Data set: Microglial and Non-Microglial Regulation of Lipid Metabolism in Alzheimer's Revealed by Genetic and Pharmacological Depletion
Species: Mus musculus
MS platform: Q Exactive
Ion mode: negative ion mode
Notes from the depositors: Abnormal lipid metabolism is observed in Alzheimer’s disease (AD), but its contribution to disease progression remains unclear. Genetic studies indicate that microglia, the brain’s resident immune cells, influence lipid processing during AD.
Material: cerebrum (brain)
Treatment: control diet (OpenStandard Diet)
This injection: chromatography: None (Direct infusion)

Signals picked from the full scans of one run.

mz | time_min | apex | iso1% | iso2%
674.482 | 2.11 | 8.7e4 | - | -
688.390 | 2.11 | 8.5e4 | - | -
656.941 | 2.11 | 8.5e4 | - | -
767.540 | 2.11 | 8.3e4 | - | -
776.434 | 2.11 | 8.1e4 | - | -
746.510 | 2.11 | 8.1e4 | - | -
573.327 | 2.11 | 7.9e4 | - | -
808.511 | 2.11 | 7.7e4 | - | -
741.381 | 2.11 | 7.7e4 | - | -
706.938 | 2.11 | 7.4e4 | - | -
710.949 | 2.11 | 7.3e4 | - | -
809.935 | 2.11 | 7.0e4 | - | -
840.933 | 2.11 | 7.0e4 | - | -
676.440 | 2.11 | 6.7e4 | - | -
954.839 | 2.11 | 6.6e4 | - | -
571.349 | 2.11 | 6.4e4 | - | -
634.946 | 2.11 | 6.2e4 | - | -
644.957 | 2.11 | 6.2e4 | - | -
724.484 | 2.11 | 6.0e4 | - | -
674.946 | 2.11 | 5.9e4 | - | -
747.477 | 2.11 | 5.8e4 | 92 | -
886.605 | 2.11 | 5.7e4 | 59 | -
761.491 | 2.11 | 5.7e4 | - | -
737.491 | 2.11 | 5.6e4 | - | -
585.396 | 2.11 | 5.4e4 | - | -
735.476 | 2.11 | 5.3e4 | - | -
642.447 | 2.11 | 5.2e4 | - | -
665.438 | 2.11 | 5.2e4 | - | -
653.299 | 2.11 | 5.2e4 | - | -
732.479 | 2.11 | 5.1e4 | - | -
628.909 | 2.11 | 5.0e4 | - | -
757.935 | 2.11 | 5.0e4 | - | -
772.526 | 2.11 | 4.9e4 | - | -
760.440 | 2.11 | 4.8e4 | - | -
761.898 | 2.11 | 4.5e4 | - | -
800.542 | 2.11 | 4.5e4 | - | -
780.948 | 2.11 | 4.4e4 | - | -
584.811 | 2.11 | 4.4e4 | - | -
841.925 | 2.11 | 4.4e4 | - | -
834.485 | 2.11 | 4.3e4 | - | -
906.924 | 2.11 | 4.3e4 | - | -
788.940 | 2.11 | 4.2e4 | - | -
587.345 | 2.11 | 4.1e4 | - | -
703.403 | 2.11 | 4.1e4 | - | -
585.451 | 2.11 | 3.9e4 | - | -
807.498 | 2.11 | 3.9e4 | - | -
551.953 | 2.11 | 3.9e4 | - | -
688.947 | 2.11 | 3.8e4 | - | -
557.199 | 2.11 | 3.8e4 | - | -
721.335 | 2.11 | 3.6e4 | - | -
559.471 | 2.11 | 3.6e4 | - | -
625.447 | 2.11 | 3.6e4 | 121 | -
722.949 | 2.11 | 3.6e4 | - | -
836.577 | 2.11 | 3.5e4 | - | -
818.952 | 2.11 | 3.5e4 | - | -
985.636 | 2.11 | 3.4e4 | - | -
623.295 | 2.11 | 3.4e4 | - | -
602.426 | 2.11 | 3.3e4 | - | -
802.956 | 2.11 | 3.3e4 | - | -
764.521 | 2.11 | 3.2e4 | - | -
653.480 | 2.11 | 3.2e4 | - | -
926.424 | 2.11 | 3.1e4 | - | -
719.467 | 2.11 | 3.1e4 | - | -
721.500 | 2.11 | 3.0e4 | - | -
646.951 | 2.11 | 3.0e4 | - | -
841.499 | 2.11 | 2.9e4 | - | -
736.948 | 2.11 | 2.9e4 | - | -
894.887 | 2.11 | 2.9e4 | - | -
782.432 | 2.11 | 2.9e4 | - | -
902.933 | 2.11 | 2.9e4 | - | -
684.414 | 2.11 | 2.9e4 | - | -
711.901 | 2.11 | 2.9e4 | - | -
796.509 | 2.11 | 2.8e4 | - | -
723.978 | 2.11 | 2.8e4 | - | -
559.196 | 2.11 | 2.8e4 | - | -
856.654 | 2.11 | 2.8e4 | - | -
784.985 | 2.11 | 2.8e4 | - | -
681.510 | 2.11 | 2.6e4 | - | -
822.526 | 2.11 | 2.6e4 | - | -
648.501 | 2.11 | 2.6e4 | - | -
812.577 | 2.11 | 2.5e4 | - | -
645.387 | 2.11 | 2.5e4 | - | -
994.882 | 2.11 | 2.5e4 | - | -
727.947 | 2.11 | 2.4e4 | - | -
596.957 | 2.11 | 2.3e4 | - | -
601.446 | 2.11 | 2.3e4 | - | -
607.360 | 2.11 | 2.3e4 | - | -
658.938 | 2.12 | 6.5e4 | - | -
659.548 | 2.12 | 4.0e4 | - | -
760.985 | 2.12 | 3.7e4 | - | -
944.821 | 2.12 | 3.2e4 | - | -
739.169 | 2.12 | 2.8e4 | - | -
972.915 | 2.12 | 2.6e4 | - | -
556.964 | 2.12 | 2.3e4 | - | -
754.938 | 2.12 | 2.3e4 | - | -
800.498 | 2.12 | 2.3e4 | - | -
722.451 | 2.13 | 2.4e4 | - | -
722.511 | 2.14 | 2.5e4 | - | -
828.896 | 2.14 | 1.9e4 | - | -
794.947 | 2.14 | 1.7e4 | - | -
674.947 | 2.15 | 4.1e4 | - | -
994.941 | 2.15 | 2.6e4 | - | -
989.088 | 2.15 | 1.8e4 | - | -
713.946 | 2.16 | 4.1e4 | - | -
863.608 | 2.16 | 2.0e4 | - | -
836.576 | 2.20 | 2.7e4 | - | -
772.985 | 2.20 | 2.4e4 | - | -
733.933 | 2.20 | 2.3e4 | - | -
887.607 | 2.20 | 2.3e4 | - | -
861.592 | 2.20 | 2.0e4 | - | -
594.915 | 2.20 | 1.7e4 | - | -
617.945 | 2.21 | 9.9e4 | - | -
584.949 | 2.21 | 9.5e4 | - | -
972.831 | 2.21 | 7.7e4 | - | -
608.283 | 2.21 | 7.6e4 | - | -
709.368 | 2.21 | 7.1e4 | - | -
876.428 | 2.21 | 5.1e4 | - | -
577.453 | 2.21 | 4.3e4 | - | -
811.896 | 2.21 | 3.7e4 | - | -
588.954 | 2.21 | 3.5e4 | - | -
572.959 | 2.21 | 3.0e4 | - | -
787.395 | 2.21 | 3.0e4 | - | -
958.766 | 2.21 | 2.8e4 | - | -
842.430 | 2.21 | 2.4e4 | - | -
926.424 | 2.21 | 2.4e4 | - | -
944.821 | 2.21 | 2.4e4 | - | -
681.472 | 2.21 | 2.3e4 | - | -
861.942 | 2.21 | 2.1e4 | - | -
761.949 | 2.21 | 2.0e4 | - | -
575.955 | 2.22 | 8.6e4 | - | -
780.516 | 2.22 | 8.1e4 | - | -
724.985 | 2.22 | 5.8e4 | 66 | -
807.498 | 2.22 | 4.1e4 | - | -
759.433 | 2.22 | 4.1e4 | - | -
909.423 | 2.22 | 3.6e4 | 82 | -
683.936 | 2.22 | 3.3e4 | - | -
727.001 | 2.22 | 3.3e4 | 100 | -
861.891 | 2.22 | 3.2e4 | - | -
892.423 | 2.22 | 3.2e4 | - | -
596.441 | 2.22 | 3.1e4 | - | -
942.419 | 2.22 | 3.0e4 | - | -
672.953 | 2.22 | 3.0e4 | - | -
985.827 | 2.22 | 2.9e4 | - | -
581.965 | 2.22 | 2.8e4 | - | -
804.952 | 2.22 | 2.6e4 | - | -
716.521 | 2.22 | 2.3e4 | - | -
924.765 | 2.22 | 2.1e4 | - | -
576.456 | 2.22 | 1.8e4 | - | -
645.910 | 2.22 | 3.1e4 | - | -
723.476 | 2.22 | 2.6e4 | - | -
581.457 | 2.22 | 2.3e4 | - | -
892.531 | 2.22 | 2.2e4 | - | -
614.462 | 2.22 | 2.1e4 | - | -
593.407 | 2.23 | 1.9e4 | - | -
580.270 | 2.24 | 4.2e4 | - | -
659.449 | 2.24 | 2.9e4 | - | -
677.447 | 2.24 | 2.5e4 | - | -
942.924 | 2.25 | 7.2e4 | - | -
749.993 | 2.25 | 6.7e4 | - | -
793.435 | 2.25 | 5.9e4 | - | -
620.864 | 2.25 | 3.9e4 | - | -
601.950 | 2.25 | 3.4e4 | - | -
974.829 | 2.25 | 3.4e4 | - | -
615.406 | 2.25 | 3.0e4 | - | -
578.912 | 2.25 | 3.0e4 | - | -
688.947 | 2.25 | 2.9e4 | - | -
734.953 | 2.25 | 2.8e4 | - | -
721.334 | 2.25 | 2.7e4 | - | -
773.993 | 2.25 | 2.6e4 | - | -
670.399 | 2.25 | 2.3e4 | - | -
711.901 | 2.25 | 2.3e4 | - | -
753.954 | 2.25 | 2.3e4 | - | -
834.485 | 2.25 | 2.2e4 | - | -
620.960 | 2.25 | 2.1e4 | - | -
830.589 | 2.25 | 2.0e4 | - | -
661.955 | 2.25 | 1.9e4 | - | -
817.933 | 2.25 | 1.8e4 | - | -
550.947 | 2.26 | 4.3e4 | - | -
601.446 | 2.26 | 2.5e4 | - | -
894.887 | 2.27 | 2.1e4 | - | -
660.386 | 2.27 | 1.9e4 | - | -
778.900 | 2.28 | 3.3e4 | - | -
643.947 | 2.28 | 2.0e4 | - | -
689.393 | 2.28 | 1.9e4 | - | -
708.944 | 2.29 | 5.9e4 | - | -
942.806 | 2.29 | 1.7e4 | - | -
812.541 | 2.31 | 6.9e4 | - | -
834.568 | 2.31 | 3.2e4 | - | -
737.491 | 2.36 | 6.4e4 | 86 | -
620.919 | 2.36 | 2.6e4 | - | -
806.495 | 2.37 | 8.5e4 | - | -
809.935 | 2.37 | 8.5e4 | - | -
784.547 | 2.37 | 8.4e4 | - | -
656.942 | 2.37 | 8.1e4 | - | -
833.551 | 2.37 | 7.9e4 | - | -
812.540 | 2.37 | 7.3e4 | - | -
750.498 | 2.37 | 7.1e4 | - | -
748.985 | 2.37 | 6.8e4 | - | -
797.531 | 2.37 | 6.8e4 | - | -
769.500 | 2.37 | 6.6e4 | 54 | -
